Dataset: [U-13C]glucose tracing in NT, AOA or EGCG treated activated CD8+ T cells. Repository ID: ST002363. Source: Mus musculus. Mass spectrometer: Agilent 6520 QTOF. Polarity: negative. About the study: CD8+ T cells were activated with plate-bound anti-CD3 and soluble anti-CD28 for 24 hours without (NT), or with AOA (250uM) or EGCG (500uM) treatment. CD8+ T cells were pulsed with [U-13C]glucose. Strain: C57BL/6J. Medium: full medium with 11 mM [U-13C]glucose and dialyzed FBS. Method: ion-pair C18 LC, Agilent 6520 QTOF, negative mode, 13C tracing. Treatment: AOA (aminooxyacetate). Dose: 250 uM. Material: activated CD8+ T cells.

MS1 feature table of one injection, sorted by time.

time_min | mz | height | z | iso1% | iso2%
2.63 | 435.008 | 1.5e3 | - | - | -
2.63 | 331.001 | 1.4e3 | - | - | -
2.63 | 285.002 | 1.3e3 | - | - | -
2.64 | 487.015 | 1.2e3 | - | - | -
2.64 | 381.003 | 1.4e3 | - | - | -
2.64 | 212.994 | 1.3e3 | - | - | -
2.64 | 360.998 | 1.9e3 | - | - | -
2.64 | 274.996 | 1.3e3 | - | - | -
2.65 | 427.007 | 1.3e3 | - | - | -
2.65 | 335.001 | 1.6e3 | - | - | -
2.65 | 313.001 | 1.3e3 | - | - | -
2.66 | 369.000 | 1.5e3 | - | - | -
2.66 | 230.995 | 1.4e3 | - | - | -
2.66 | 487.006 | 1.3e3 | - | - | -
2.66 | 262.997 | 1.5e3 | - | - | -
2.66 | 223.008 | 1.4e3 | - | - | -
2.67 | 241.002 | 1.8e3 | - | - | -
2.67 | 306.998 | 1.7e3 | - | - | -
2.67 | 289.004 | 1.6e3 | - | - | -
2.67 | 397.005 | 1.2e3 | - | - | -
2.67 | 346.995 | 1.2e3 | - | - | -
2.67 | 296.987 | 4.1e3 | 1 | 12 | -
2.68 | 358.999 | 1.8e3 | - | - | -
2.68 | 280.999 | 1.5e3 | - | - | -
2.68 | 351.002 | 1.6e3 | - | - | -
2.68 | 286.998 | 1.4e3 | - | - | -
2.68 | 367.007 | 1.3e3 | - | - | -
2.69 | 318.999 | 1.7e3 | - | - | -
2.69 | 236.997 | 1.3e3 | - | - | -
2.69 | 327.000 | 1.6e3 | - | - | -
2.69 | 363.005 | 1.5e3 | - | - | -
2.69 | 284.997 | 1.4e3 | - | - | -
2.69 | 234.995 | 1.4e3 | - | - | -
2.69 | 379.001 | 1.3e3 | - | - | -
2.70 | 378.995 | 1.7e3 | - | - | -
2.70 | 431.003 | 1.4e3 | - | - | -
2.70 | 394.996 | 1.3e3 | - | - | -
2.71 | 330.993 | 1.4e3 | - | - | -
2.71 | 313.003 | 1.3e3 | - | - | -
2.71 | 417.006 | 1.4e3 | - | - | -
2.71 | 230.994 | 1.3e3 | - | - | -
2.71 | 238.998 | 1.3e3 | - | - | -
2.72 | 234.991 | 1.2e3 | - | - | -
2.72 | 342.999 | 1.9e3 | - | - | -
2.72 | 168.992 | 1.5e3 | - | - | -
2.72 | 473.004 | 1.4e3 | - | - | -
2.73 | 287.003 | 1.3e3 | - | - | -
2.74 | 360.996 | 1.9e3 | - | - | -
2.74 | 328.997 | 1.5e3 | - | - | -
2.75 | 330.998 | 1.6e3 | - | - | -
2.75 | 285.000 | 1.5e3 | - | - | -
2.75 | 313.002 | 1.4e3 | - | - | -
2.75 | 353.006 | 1.2e3 | - | - | -
2.75 | 367.001 | 1.2e3 | - | - | -
2.75 | 369.002 | 1.5e3 | - | - | -
2.75 | 212.994 | 1.3e3 | - | - | -
2.75 | 252.998 | 1.3e3 | - | - | -
2.75 | 75.008 | 1.2e3 | - | - | -
2.76 | 224.999 | 1.6e3 | - | - | -
2.76 | 351.004 | 1.5e3 | - | - | -
2.76 | 212.991 | 1.3e3 | - | - | -
2.76 | 381.000 | 1.3e3 | - | - | -
2.76 | 317.001 | 1.3e3 | - | - | -
2.76 | 383.012 | 1.2e3 | - | - | -
2.76 | 162.994 | 1.8e3 | - | - | -
2.76 | 234.994 | 1.2e3 | - | - | -
2.77 | 344.998 | 1.4e3 | - | - | -
2.77 | 315.004 | 1.4e3 | - | - | -
2.77 | 417.005 | 1.7e3 | - | - | -
2.77 | 223.012 | 1.3e3 | - | - | -
2.77 | 273.012 | 2.0e3 | - | - | -
2.77 | 423.003 | 1.7e3 | - | - | -
2.77 | 441.001 | 1.3e3 | - | - | -
2.77 | 303.000 | 1.2e3 | - | - | -
2.78 | 421.005 | 1.4e3 | - | - | -
2.78 | 367.006 | 1.3e3 | - | - | -
2.78 | 341.002 | 2.0e3 | - | - | -
2.79 | 437.007 | 1.5e3 | - | - | -
2.79 | 259.003 | 2.2e3 | - | - | -
2.79 | 333.005 | 1.6e3 | - | - | -
2.79 | 311.000 | 1.3e3 | - | - | -
2.80 | 373.003 | 2.4e3 | - | - | -
2.80 | 377.000 | 1.4e3 | - | - | -
2.80 | 394.999 | 1.4e3 | - | - | -
2.80 | 469.009 | 1.3e3 | - | - | -
2.80 | 289.001 | 1.2e3 | - | - | -
2.80 | 274.995 | 1.4e3 | - | - | -
2.81 | 387.008 | 1.5e3 | - | - | -
2.81 | 389.002 | 1.4e3 | - | - | -
2.81 | 207.001 | 1.2e3 | - | - | -
2.81 | 330.997 | 1.5e3 | - | - | -
2.81 | 381.003 | 1.5e3 | - | - | -
2.81 | 369.003 | 1.3e3 | - | - | -
2.83 | 411.002 | 1.3e3 | - | - | -
2.83 | 437.007 | 1.5e3 | - | - | -
2.84 | 358.998 | 1.8e3 | - | - | -
2.84 | 250.999 | 1.6e3 | - | - | -
2.84 | 437.011 | 1.5e3 | - | - | -
2.84 | 345.002 | 1.5e3 | - | - | -
2.84 | 388.999 | 1.4e3 | - | - | -
2.85 | 319.000 | 2.1e3 | - | - | -
2.85 | 335.003 | 1.4e3 | - | - | -
2.85 | 230.995 | 1.3e3 | - | - | -
2.86 | 114.992 | 2.3e3 | - | - | -
2.86 | 419.008 | 1.6e3 | - | - | -
2.86 | 305.008 | 1.6e3 | - | - | -
2.86 | 283.003 | 1.5e3 | - | - | -
2.86 | 421.007 | 1.3e3 | - | - | -
2.86 | 191.004 | 1.3e3 | - | - | -
2.87 | 341.003 | 2.3e3 | - | - | -
2.88 | 375.003 | 2.0e3 | - | - | -
2.88 | 281.000 | 1.6e3 | - | - | -
2.88 | 287.000 | 1.6e3 | - | - | -
2.88 | 118.993 | 1.7e3 | - | - | -
2.88 | 326.999 | 1.7e3 | - | - | -
2.88 | 374.999 | 1.9e3 | - | - | -
2.88 | 225.001 | 1.3e3 | - | - | -
2.88 | 334.997 | 1.3e3 | - | - | -
2.89 | 241.007 | 2.2e3 | - | - | -
2.89 | 397.003 | 1.2e3 | - | - | -
2.90 | 244.990 | 3.0e3 | - | - | -
2.90 | 357.001 | 1.9e3 | - | - | -
2.90 | 380.999 | 1.4e3 | - | - | -
2.90 | 278.989 | 1.6e3 | - | - | -
2.90 | 250.996 | 1.6e3 | - | - | -
2.90 | 401.006 | 1.5e3 | - | - | -
2.90 | 397.001 | 1.4e3 | - | - | -
2.90 | 236.997 | 1.2e3 | - | - | -
2.90 | 285.002 | 1.4e3 | - | - | -
2.90 | 224.998 | 1.2e3 | - | - | -
2.91 | 405.004 | 1.5e3 | - | - | -
2.92 | 294.994 | 1.9e3 | - | - | -
2.92 | 333.009 | 1.4e3 | - | - | -
2.92 | 280.997 | 1.6e3 | - | - | -
2.92 | 299.002 | 1.4e3 | - | - | -
2.92 | 191.005 | 1.3e3 | - | - | -
2.92 | 234.994 | 1.3e3 | - | - | -
2.93 | 180.989 | 2.1e3 | - | - | -
2.93 | 346.995 | 1.2e3 | - | - | -
2.94 | 337.007 | 1.7e3 | - | - | -
2.94 | 335.002 | 1.6e3 | - | - | -
2.94 | 451.008 | 1.5e3 | - | - | -
2.94 | 433.008 | 1.3e3 | - | - | -
2.94 | 441.001 | 1.2e3 | - | - | -
2.94 | 415.009 | 1.2e3 | - | - | -
2.94 | 228.999 | 1.2e3 | - | - | -
2.94 | 367.002 | 1.5e3 | - | - | -
2.94 | 326.996 | 1.7e3 | - | - | -
2.95 | 359.002 | 1.7e3 | - | - | -
2.95 | 294.998 | 1.6e3 | - | - | -
2.95 | 313.001 | 1.5e3 | - | - | -
2.95 | 377.001 | 1.4e3 | - | - | -
2.95 | 439.007 | 1.3e3 | - | - | -
2.95 | 191.000 | 1.2e3 | - | - | -
2.96 | 351.003 | 1.4e3 | - | - | -
2.96 | 315.002 | 1.4e3 | - | - | -
2.96 | 471.007 | 1.2e3 | - | - | -
2.96 | 355.010 | 2.1e3 | - | - | -
2.96 | 250.999 | 1.7e3 | - | - | -
2.96 | 389.002 | 1.5e3 | - | - | -
2.96 | 473.003 | 1.3e3 | - | - | -
2.96 | 212.994 | 1.2e3 | - | - | -
2.97 | 117.013 | 1.7e3 | - | - | -
2.97 | 379.000 | 1.7e3 | - | - | -
2.97 | 256.997 | 1.6e3 | - | - | -
2.97 | 349.002 | 1.5e3 | - | - | -
2.97 | 487.010 | 1.3e3 | - | - | -
2.97 | 350.999 | 1.8e3 | - | - | -
2.97 | 228.997 | 1.4e3 | - | - | -
2.98 | 218.989 | 1.9e3 | - | - | -
2.98 | 403.003 | 1.3e3 | - | - | -
2.98 | 252.998 | 1.3e3 | - | - | -
2.99 | 341.004 | 2.2e3 | - | - | -
2.99 | 369.001 | 1.6e3 | - | - | -
2.99 | 180.985 | 1.7e3 | - | - | -
2.99 | 346.998 | 1.4e3 | - | - | -
2.99 | 310.999 | 1.3e3 | - | - | -
3.00 | 383.010 | 1.4e3 | - | - | -
3.00 | 267.000 | 1.3e3 | - | - | -
3.00 | 162.990 | 2.0e3 | - | - | -
3.00 | 351.004 | 1.6e3 | - | - | -
3.00 | 238.997 | 1.3e3 | - | - | -
3.01 | 343.001 | 2.3e3 | - | - | -
3.01 | 246.997 | 2.0e3 | - | - | -
3.01 | 230.996 | 1.6e3 | - | - | -
3.01 | 220.998 | 1.3e3 | - | - | -
3.01 | 100.998 | 1.4e3 | - | - | -
3.02 | 305.007 | 1.8e3 | - | - | -
3.02 | 401.007 | 1.8e3 | - | - | -
3.02 | 348.999 | 1.5e3 | - | - | -
3.02 | 303.002 | 1.4e3 | - | - | -
3.02 | 212.996 | 1.3e3 | - | - | -
3.02 | 367.004 | 1.3e3 | - | - | -
3.02 | 411.000 | 1.3e3 | - | - | -
3.02 | 325.000 | 2.1e3 | - | - | -
3.02 | 351.002 | 2.0e3 | - | - | -
3.02 | 321.004 | 1.8e3 | - | - | -
3.02 | 392.998 | 1.7e3 | - | - | -
3.02 | 251.001 | 1.7e3 | - | - | -
3.02 | 353.030 | 1.6e3 | - | - | -
3.02 | 371.004 | 1.4e3 | - | - | -
3.02 | 159.009 | 1.2e3 | - | - | -
3.03 | 318.999 | 2.0e3 | - | - | -
3.03 | 395.000 | 1.5e3 | - | - | -
3.03 | 451.008 | 1.4e3 | - | - | -
3.03 | 207.003 | 1.4e3 | - | - | -
3.03 | 337.007 | 1.8e3 | - | - | -
3.03 | 326.999 | 1.8e3 | - | - | -
3.03 | 405.007 | 1.7e3 | - | - | -
3.03 | 180.988 | 2.4e3 | - | - | -
3.03 | 117.015 | 1.5e3 | - | - | -
3.03 | 419.011 | 1.5e3 | - | - | -
3.04 | 381.005 | 1.4e3 | - | - | -
3.04 | 457.007 | 1.4e3 | - | - | -
3.04 | 264.994 | 2.5e3 | - | - | -
3.04 | 378.997 | 1.7e3 | - | - | -
3.04 | 287.002 | 1.7e3 | - | - | -
3.05 | 360.998 | 2.2e3 | - | - | -
3.05 | 353.036 | 2.0e3 | - | - | -
3.05 | 294.994 | 1.8e3 | - | - | -
3.05 | 387.010 | 1.7e3 | - | - | -
3.05 | 262.996 | 1.7e3 | - | - | -
3.05 | 385.003 | 1.5e3 | - | - | -
3.05 | 421.005 | 1.4e3 | - | - | -
3.05 | 333.004 | 1.6e3 | - | - | -
3.05 | 210.996 | 1.3e3 | - | - | -
3.05 | 268.997 | 2.2e3 | - | - | -
3.05 | 252.999 | 1.5e3 | - | - | -
3.05 | 266.997 | 1.2e3 | - | - | -
3.05 | 313.003 | 1.2e3 | - | - | -
3.06 | 328.996 | 1.6e3 | - | - | -
3.06 | 234.994 | 1.4e3 | - | - | -
3.07 | 162.992 | 1.9e3 | - | - | -
3.07 | 330.998 | 1.5e3 | - | - | -
3.07 | 383.008 | 1.5e3 | - | - | -
3.07 | 228.997 | 1.5e3 | - | - | -
3.07 | 285.000 | 1.5e3 | - | - | -
3.07 | 371.007 | 1.3e3 | - | - | -
3.07 | 425.003 | 1.2e3 | - | - | -
3.07 | 280.997 | 1.7e3 | - | - | -
3.07 | 223.008 | 1.6e3 | - | - | -
3.07 | 365.006 | 1.3e3 | - | - | -
3.08 | 409.000 | 1.5e3 | - | - | -
3.08 | 242.992 | 1.4e3 | - | - | -
3.08 | 159.007 | 1.3e3 | - | - | -
3.08 | 377.001 | 1.5e3 | - | - | -
3.08 | 453.009 | 1.3e3 | - | - | -
3.09 | 413.006 | 1.3e3 | - | - | -
3.09 | 397.004 | 1.3e3 | - | - | -
3.09 | 377.005 | 1.2e3 | - | - | -
3.09 | 419.006 | 1.4e3 | - | - | -
3.09 | 431.007 | 1.4e3 | - | - | -
3.09 | 249.976 | 1.3e3 | - | - | -
3.10 | 256.996 | 1.9e3 | - | - | -
3.10 | 278.992 | 1.4e3 | - | - | -
3.10 | 469.010 | 1.3e3 | - | - | -
3.10 | 191.003 | 1.3e3 | - | - | -
3.10 | 191.006 | 1.3e3 | - | - | -
3.11 | 247.000 | 2.0e3 | - | - | -
3.11 | 303.005 | 1.5e3 | - | - | -
3.11 | 455.006 | 1.5e3 | - | - | -
3.11 | 355.009 | 2.5e3 | - | - | -
3.11 | 415.008 | 1.2e3 | - | - | -
3.11 | 267.002 | 1.2e3 | - | - | -
3.12 | 375.001 | 1.9e3 | - | - | -
3.12 | 285.003 | 1.4e3 | - | - | -
3.12 | 467.004 | 1.2e3 | - | - | -
3.12 | 250.999 | 1.6e3 | - | - | -
3.12 | 236.995 | 1.4e3 | - | - | -
3.12 | 234.998 | 1.3e3 | - | - | -
3.12 | 168.992 | 1.3e3 | - | - | -
3.12 | 407.004 | 1.3e3 | - | - | -
3.12 | 212.994 | 1.3e3 | - | - | -
3.13 | 246.996 | 1.8e3 | - | - | -
3.13 | 393.002 | 1.7e3 | - | - | -
3.13 | 333.005 | 1.6e3 | - | - | -
3.13 | 251.000 | 1.4e3 | - | - | -
3.14 | 159.006 | 1.2e3 | - | - | -
3.14 | 344.999 | 1.6e3 | - | - | -
3.14 | 278.990 | 1.5e3 | - | - | -
3.14 | 273.011 | 2.0e3 | - | - | -
3.15 | 360.998 | 2.3e3 | - | - | -
3.15 | 328.995 | 1.5e3 | - | - | -
3.15 | 175.000 | 1.3e3 | - | - | -
3.15 | 353.043 | 3.6e3 | - | - | -
3.15 | 312.998 | 1.4e3 | - | - | -
3.15 | 223.007 | 1.4e3 | - | - | -
3.15 | 381.000 | 1.4e3 | - | - | -
3.15 | 409.002 | 1.3e3 | - | - | -
3.16 | 473.008 | 1.3e3 | - | - | -
3.16 | 114.991 | 2.1e3 | - | - | -
3.16 | 289.004 | 1.8e3 | - | - | -
3.16 | 264.996 | 2.3e3 | - | - | -
3.16 | 351.002 | 1.9e3 | - | - | -
3.16 | 224.998 | 1.7e3 | - | - | -
3.16 | 206.999 | 1.4e3 | - | - | -
3.16 | 505.010 | 1.4e3 | - | - | -
3.17 | 401.007 | 1.6e3 | - | - | -
3.17 | 419.010 | 1.5e3 | - | - | -
3.17 | 395.001 | 1.4e3 | - | - | -
3.17 | 330.997 | 1.8e3 | - | - | -
3.17 | 415.005 | 1.4e3 | - | - | -
3.17 | 191.002 | 1.3e3 | - | - | -
3.18 | 445.004 | 1.3e3 | - | - | -
3.18 | 326.998 | 2.0e3 | - | - | -
3.18 | 212.998 | 1.6e3 | - | - | -
3.18 | 278.995 | 1.5e3 | - | - | -
3.19 | 294.992 | 1.8e3 | - | - | -
3.19 | 310.998 | 1.3e3 | - | - | -
3.19 | 268.996 | 2.0e3 | - | - | -
3.19 | 287.001 | 1.7e3 | - | - | -
3.19 | 408.997 | 1.3e3 | - | - | -
3.20 | 223.007 | 1.7e3 | - | - | -
3.20 | 403.007 | 1.6e3 | - | - | -
3.20 | 335.001 | 1.5e3 | - | - | -
3.20 | 319.001 | 1.8e3 | - | - | -
3.20 | 323.006 | 2.4e3 | - | - | -
3.20 | 238.996 | 1.3e3 | - | - | -
3.21 | 223.012 | 1.5e3 | - | - | -
3.21 | 383.011 | 1.4e3 | - | - | -
3.21 | 274.997 | 1.4e3 | - | - | -
3.21 | 406.999 | 1.3e3 | - | - | -
3.21 | 285.004 | 1.2e3 | - | - | -
3.22 | 301.001 | 2.1e3 | - | - | -
3.22 | 473.003 | 1.5e3 | - | - | -
3.22 | 411.004 | 1.5e3 | - | - | -
3.22 | 131.032 | 1.4e3 | - | - | -
3.23 | 319.004 | 1.7e3 | - | - | -
3.23 | 256.994 | 1.6e3 | - | - | -
3.23 | 343.002 | 2.4e3 | - | - | -
3.23 | 316.998 | 1.7e3 | - | - | -
3.23 | 255.015 | 1.2e3 | - | - | -
3.24 | 339.006 | 2.0e3 | - | - | -
3.24 | 419.010 | 1.7e3 | - | - | -
3.24 | 182.989 | 4.2e3 | - | - | -
3.25 | 360.998 | 2.0e3 | - | - | -
3.25 | 387.008 | 1.5e3 | - | - | -
3.25 | 328.998 | 1.5e3 | - | - | -
3.25 | 371.004 | 1.4e3 | - | - | -
3.26 | 335.005 | 1.5e3 | - | - | -
3.26 | 212.995 | 1.4e3 | - | - | -
3.26 | 367.006 | 1.3e3 | - | - | -
3.26 | 407.004 | 1.3e3 | - | - | -
3.26 | 326.997 | 2.0e3 | - | - | -
3.26 | 230.996 | 1.8e3 | - | - | -
3.26 | 375.004 | 1.7e3 | - | - | -
3.27 | 273.011 | 2.0e3 | - | - | -
3.27 | 280.994 | 1.8e3 | - | - | -
3.27 | 294.992 | 2.0e3 | - | - | -
3.27 | 223.009 | 1.7e3 | - | - | -
3.28 | 242.995 | 1.4e3 | - | - | -
3.28 | 131.030 | 1.5e3 | - | - | -
3.28 | 101.014 | 1.3e3 | - | - | -
3.28 | 395.002 | 1.2e3 | - | - | -
3.28 | 413.003 | 1.2e3 | - | - | -
3.29 | 218.991 | 2.7e3 | - | - | -
3.29 | 286.999 | 1.8e3 | - | - | -
3.29 | 335.001 | 1.5e3 | - | - | -
3.29 | 127.002 | 1.4e3 | - | - | -
3.29 | 377.001 | 1.4e3 | - | - | -
3.29 | 347.000 | 1.2e3 | - | - | -
3.30 | 313.002 | 1.3e3 | - | - | -
3.30 | 389.000 | 1.3e3 | - | - | -
3.31 | 321.001 | 2.0e3 | - | - | -
3.31 | 223.006 | 1.5e3 | - | - | -
3.31 | 184.073 | 1.4e3 | - | - | -
3.31 | 353.032 | 1.8e3 | - | - | -
3.31 | 283.006 | 1.3e3 | - | - | -
3.31 | 437.012 | 1.5e3 | - | - | -
3.31 | 168.993 | 1.4e3 | - | - | -
3.31 | 367.001 | 1.4e3 | - | - | -
3.32 | 251.001 | 1.9e3 | - | - | -
3.32 | 305.006 | 1.9e3 | - | - | -
3.32 | 234.995 | 1.3e3 | - | - | -
3.32 | 439.007 | 1.4e3 | - | - | -
3.32 | 191.009 | 1.4e3 | - | - | -
3.32 | 287.005 | 1.4e3 | - | - | -
3.33 | 330.077 | 3.1e3 | - | - | -
3.33 | 333.004 | 1.6e3 | - | - | -
3.33 | 301.001 | 2.0e3 | - | - | -
3.33 | 242.997 | 1.3e3 | - | - | -
3.34 | 256.998 | 2.0e3 | - | - | -
3.34 | 274.996 | 1.4e3 | - | - | -
3.34 | 238.997 | 1.4e3 | - | - | -
3.34 | 411.000 | 1.4e3 | - | - | -
3.34 | 244.992 | 4.3e3 | - | - | -
3.34 | 271.010 | 1.3e3 | - | - | -
3.34 | 365.007 | 1.3e3 | - | - | -
3.35 | 337.011 | 1.7e3 | - | - | -
3.35 | 250.999 | 1.5e3 | - | - | -
3.36 | 276.995 | 3.4e3 | - | - | -
3.36 | 323.006 | 2.4e3 | - | - | -
3.36 | 385.004 | 1.3e3 | - | - | -
3.36 | 230.999 | 1.7e3 | - | - | -
3.36 | 184.074 | 1.6e3 | - | - | -
3.36 | 236.993 | 1.5e3 | - | - | -
3.36 | 473.001 | 1.3e3 | - | - | -
3.36 | 417.007 | 1.6e3 | - | - | -
3.36 | 395.003 | 1.3e3 | - | - | -
3.37 | 192.995 | 1.9e3 | - | - | -
